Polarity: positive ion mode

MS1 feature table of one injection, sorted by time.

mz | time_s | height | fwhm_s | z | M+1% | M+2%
591.550 | 1016 | 3.7e1 | 3 | - | - | -
643.589 | 1016 | 3.4e1 | 5 | - | - | -
512.504 | 1016 | 2.6e1 | 6 | - | - | -
547.480 | 1016 | 2.4e1 | 6 | - | - | -
469.919 | 1016 | 2.0e1 | 6 | - | - | -
622.617 | 1016 | 7.5e1 | 14 | - | - | -
645.596 | 1016 | 4.4e1 | 4 | - | - | -
522.489 | 1016 | 3.5e1 | 4 | - | - | -
607.593 | 1017 | 5.7e1 | 3 | - | - | -
597.604 | 1017 | 4.2e1 | 10 | - | - | -
391.289 | 1018 | 3.2e1 | 3 | - | - | -
670.607 | 1018 | 2.8e1 | 3 | - | - | -
623.504 | 1018 | 3.4e1 | 5 | - | - | -
376.320 | 1019 | 8.9e1 | 4 | - | - | -
211.169 | 1019 | 5.0e1 | 2 | - | - | -
175.147 | 1019 | 4.7e1 | 6 | - | - | -
249.168 | 1019 | 4.3e1 | 2 | - | - | -
198.185 | 1019 | 3.9e1 | 4 | - | - | -
615.548 | 1019 | 3.8e1 | 6 | - | - | -
683.639 | 1019 | 2.6e1 | 5 | - | - | -
341.899 | 1019 | 7.6e1 | 4 | - | - | -
240.231 | 1019 | 7.0e1 | 4 | - | - | -
268.263 | 1019 | 6.8e1 | 3 | - | - | -
392.309 | 1019 | 6.3e1 | 3 | - | - | -
282.276 | 1019 | 5.7e1 | 5 | - | - | -
229.196 | 1019 | 4.7e1 | 4 | - | - | -
212.199 | 1019 | 4.7e1 | 3 | - | - | -
431.325 | 1019 | 3.3e1 | 3 | - | - | -
956.628 | 1019 | 2.8e1 | 4 | - | - | -
173.135 | 1019 | 2.1e1 | 4 | - | - | -
649.649 | 1020 | 9.4e1 | 4 | - | - | -
954.609 | 1020 | 8.7e1 | 6 | 1 | 63 | -
342.048 | 1020 | 8.1e1 | 3 | - | - | -
254.245 | 1020 | 7.6e1 | 4 | - | - | -
650.652 | 1020 | 7.1e1 | 5 | - | - | -
613.494 | 1020 | 5.8e1 | 4 | - | - | -
193.157 | 1020 | 5.7e1 | 5 | - | - | -
304.302 | 1020 | 4.8e1 | 4 | - | - | -
336.324 | 1020 | 3.0e1 | 3 | - | - | -
221.175 | 1020 | 2.9e1 | 4 | - | - | -
1034.973 | 1020 | 2.7e1 | 2 | - | - | -
821.545 | 1020 | 2.7e1 | 11 | - | - | -
684.637 | 1020 | 3.1e1 | 4 | - | - | -
643.572 | 1020 | 3.0e1 | 7 | - | - | -
226.177 | 1021 | 6.3e1 | 4 | - | - | -
146.981 | 1021 | 2.5e1 | 13 | - | - | -
1027.533 | 1022 | 5.2e1 | 7 | - | - | -
623.623 | 1022 | 4.7e1 | 3 | - | - | -
659.626 | 1022 | 2.8e1 | 4 | - | - | -
1028.550 | 1022 | 2.4e1 | 7 | - | - | -
548.506 | 1022 | 3.8e1 | 3 | - | - | -
600.541 | 1022 | 3.1e1 | 5 | - | - | -
653.577 | 1022 | 2.8e1 | 6 | - | - | -
471.337 | 1022 | 2.7e1 | 3 | - | - | -
853.451 | 1023 | 4.7e1 | 8 | - | - | -
789.514 | 1023 | 4.1e1 | 4 | - | - | -
522.501 | 1023 | 3.9e1 | 13 | - | - | -
558.485 | 1023 | 2.6e1 | 3 | - | - | -
527.533 | 1023 | 2.2e1 | 4 | - | - | -
933.509 | 1023 | 9.4e1 | 8 | - | - | -
893.485 | 1023 | 5.1e1 | 9 | 1 | 64 | -
672.630 | 1023 | 4.7e1 | 3 | - | - | -
659.613 | 1023 | 4.3e1 | 9 | - | - | -
498.494 | 1023 | 3.2e1 | 6 | - | - | -
894.470 | 1023 | 2.9e1 | 4 | - | - | -
304.974 | 1023 | 2.6e1 | 7 | - | - | -
529.439 | 1023 | 2.1e1 | 6 | - | - | -
576.544 | 1024 | 7.9e1 | 24 | - | - | -
621.599 | 1024 | 7.6e1 | 6 | - | - | -
678.658 | 1024 | 6.8e1 | 3 | - | - | -
568.571 | 1024 | 6.8e1 | 4 | - | - | -
706.693 | 1024 | 6.2e1 | 4 | - | - | -
595.592 | 1024 | 5.9e1 | 9 | - | - | -
567.555 | 1024 | 5.6e1 | 5 | - | - | -
663.642 | 1024 | 4.2e1 | 4 | - | - | -
611.632 | 1024 | 3.4e1 | 5 | - | - | -
482.454 | 1024 | 2.5e1 | 4 | - | - | -
915.449 | 1024 | 2.4e1 | 5 | - | - | -
514.527 | 1024 | 2.2e1 | 4 | - | - | -
624.637 | 1024 | 7.4e1 | 6 | - | - | -
602.550 | 1024 | 6.1e1 | 9 | - | - | -
631.586 | 1024 | 5.7e1 | 6 | - | - | -
551.531 | 1024 | 3.7e1 | 7 | - | - | -
669.607 | 1024 | 3.6e1 | 5 | - | - | -
555.557 | 1024 | 3.5e1 | 5 | - | - | -
391.283 | 1024 | 3.0e1 | 7 | - | - | -
369.387 | 1024 | 2.2e1 | 4 | - | - | -
580.576 | 1025 | 9.5e1 | 6 | - | - | -
593.574 | 1025 | 6.3e1 | 12 | - | - | -
633.603 | 1025 | 6.0e1 | 5 | - | - | -
702.681 | 1025 | 4.8e1 | 8 | - | - | -
589.537 | 1025 | 4.7e1 | 6 | - | - | -
718.688 | 1025 | 4.3e1 | 4 | - | - | -
587.522 | 1025 | 4.1e1 | 3 | - | - | -
615.558 | 1025 | 3.8e1 | 5 | - | - | -
728.695 | 1025 | 3.6e1 | 7 | - | - | -
229.139 | 1025 | 3.4e1 | 10 | - | - | -
740.680 | 1025 | 2.7e1 | 7 | - | - | -
542.555 | 1025 | 2.7e1 | 4 | - | - | -
506.474 | 1025 | 2.7e1 | 4 | - | - | -
545.468 | 1025 | 2.1e1 | 5 | - | - | -
592.574 | 1025 | 9.1e1 | 10 | - | - | -
652.651 | 1025 | 7.0e1 | 4 | - | - | -
368.384 | 1025 | 5.4e1 | 4 | - | - | -
591.557 | 1025 | 5.3e1 | 8 | - | - | -
628.562 | 1025 | 4.9e1 | 3 | - | - | -
614.558 | 1025 | 4.6e1 | 4 | - | - | -
443.317 | 1025 | 4.6e1 | 4 | - | - | -
600.530 | 1025 | 4.4e1 | 4 | - | - | -
598.615 | 1025 | 4.1e1 | 6 | - | - | -
575.517 | 1025 | 3.9e1 | 8 | - | - | -
601.536 | 1025 | 3.8e1 | 7 | - | - | -
585.509 | 1025 | 3.2e1 | 6 | - | - | -
860.607 | 1025 | 2.9e1 | 7 | - | - | -
528.540 | 1025 | 2.5e1 | 8 | - | - | -
630.579 | 1026 | 7.5e1 | 9 | - | - | -
732.705 | 1026 | 3.5e1 | 4 | - | - | -
469.916 | 1026 | 3.0e1 | 6 | - | - | -
719.681 | 1026 | 3.0e1 | 4 | - | - | -
146.984 | 1026 | 2.6e1 | 4 | - | - | -
630.587 | 1026 | 6.8e1 | 4 | - | - | -
619.590 | 1026 | 6.1e1 | 7 | - | - | -
526.529 | 1026 | 6.0e1 | 7 | - | - | -
577.542 | 1026 | 5.4e1 | 6 | - | - | -
651.650 | 1026 | 5.3e1 | 14 | - | - | -
668.628 | 1026 | 5.3e1 | 2 | - | - | -
694.495 | 1026 | 4.4e1 | 5 | - | - | -
553.547 | 1026 | 4.4e1 | 7 | - | - | -
539.536 | 1026 | 3.6e1 | 8 | - | - | -
934.519 | 1026 | 3.2e1 | 3 | - | - | -
681.699 | 1026 | 2.6e1 | 7 | - | - | -
729.687 | 1026 | 2.5e1 | 6 | - | - | -
605.890 | 1026 | 2.5e1 | 3 | - | - | -
186.147 | 1026 | 2.4e1 | 12 | - | - | -
763.512 | 1027 | 8.7e1 | 4 | - | - | -
663.448 | 1027 | 6.7e1 | 7 | 1 | 59 | -
621.438 | 1027 | 6.3e1 | 11 | - | - | -
574.523 | 1027 | 6.2e1 | 17 | - | - | -
520.480 | 1027 | 4.2e1 | 5 | - | - | -
575.410 | 1027 | 3.5e1 | 3 | - | - | -
636.633 | 1027 | 9.5e1 | 13 | - | - | -
674.644 | 1027 | 7.4e1 | 21 | - | - | -
644.604 | 1027 | 7.3e1 | 4 | - | - | -
658.615 | 1027 | 7.0e1 | 31 | - | - | -
704.685 | 1027 | 6.1e1 | 5 | - | - | -
510.493 | 1027 | 4.8e1 | 12 | - | - | -
643.573 | 1027 | 4.1e1 | 6 | - | - | -
691.683 | 1027 | 4.0e1 | 8 | - | - | -
556.579 | 1027 | 3.5e1 | 10 | - | - | -
760.725 | 1027 | 3.0e1 | 4 | - | - | -
726.680 | 1027 | 2.8e1 | 7 | - | - | -
571.482 | 1027 | 2.5e1 | 9 | - | - | -
538.527 | 1028 | 7.3e1 | 30 | - | - | -
562.529 | 1028 | 6.8e1 | 37 | - | - | -
696.647 | 1028 | 5.3e1 | 4 | - | - | -
534.492 | 1028 | 4.3e1 | 7 | - | - | -
714.676 | 1028 | 4.2e1 | 9 | - | - | -
567.566 | 1028 | 3.6e1 | 3 | - | - | -
362.921 | 1028 | 3.5e1 | 8 | - | - | -
655.575 | 1028 | 2.4e1 | 2 | - | - | -
802.786 | 1028 | 2.4e1 | 5 | - | - | -
528.549 | 1028 | 2.3e1 | 7 | - | - | -
698.228 | 1028 | 2.1e1 | 4 | - | - | -
480.445 | 1028 | 2.0e1 | 6 | - | - | -
565.541 | 1028 | 6.0e1 | 11 | - | - | -
158.966 | 1028 | 6.0e1 | 3 | - | - | -
603.553 | 1028 | 5.0e1 | 12 | - | - | -
611.618 | 1028 | 4.3e1 | 5 | - | - | -
641.574 | 1028 | 4.2e1 | 3 | - | - | -
508.483 | 1028 | 3.5e1 | 11 | - | - | -
547.494 | 1028 | 3.3e1 | 9 | - | - | -
197.977 | 1028 | 2.0e1 | 6 | - | - | -
638.644 | 1029 | 8.3e1 | 6 | - | - | -
631.578 | 1029 | 5.9e1 | 10 | - | - | -
730.695 | 1029 | 4.9e1 | 6 | - | - | -
599.525 | 1029 | 4.3e1 | 5 | - | - | -
561.510 | 1029 | 4.2e1 | 14 | - | - | -
686.203 | 1029 | 3.7e1 | 5 | - | - | -
527.540 | 1029 | 2.3e1 | 5 | - | - | -
217.107 | 1029 | 2.2e1 | 7 | - | - | -
690.661 | 1029 | 7.4e1 | 5 | - | - | -
660.640 | 1029 | 7.4e1 | 9 | - | - | -
616.567 | 1029 | 7.1e1 | 12 | - | - | -
581.571 | 1029 | 5.8e1 | 8 | - | - | -
549.517 | 1029 | 4.1e1 | 9 | - | - | -
718.721 | 1029 | 4.0e1 | 5 | - | - | -
532.473 | 1029 | 3.8e1 | 4 | - | - | -
612.625 | 1029 | 3.7e1 | 5 | - | - | -
684.194 | 1029 | 3.6e1 | 7 | - | - | -
555.562 | 1029 | 3.4e1 | 10 | - | - | -
587.529 | 1029 | 3.3e1 | 4 | - | - | -
558.486 | 1029 | 3.0e1 | 4 | - | - | -
457.287 | 1029 | 2.4e1 | 4 | - | - | -
623.616 | 1030 | 7.0e1 | 5 | - | - | -
619.583 | 1030 | 6.9e1 | 5 | - | - | -
540.539 | 1030 | 6.6e1 | 10 | - | - | -
647.624 | 1030 | 5.9e1 | 10 | - | - | -
686.644 | 1030 | 4.9e1 | 5 | - | - | -
629.565 | 1030 | 4.6e1 | 6 | - | - | -
512.513 | 1030 | 4.3e1 | 4 | - | - | -
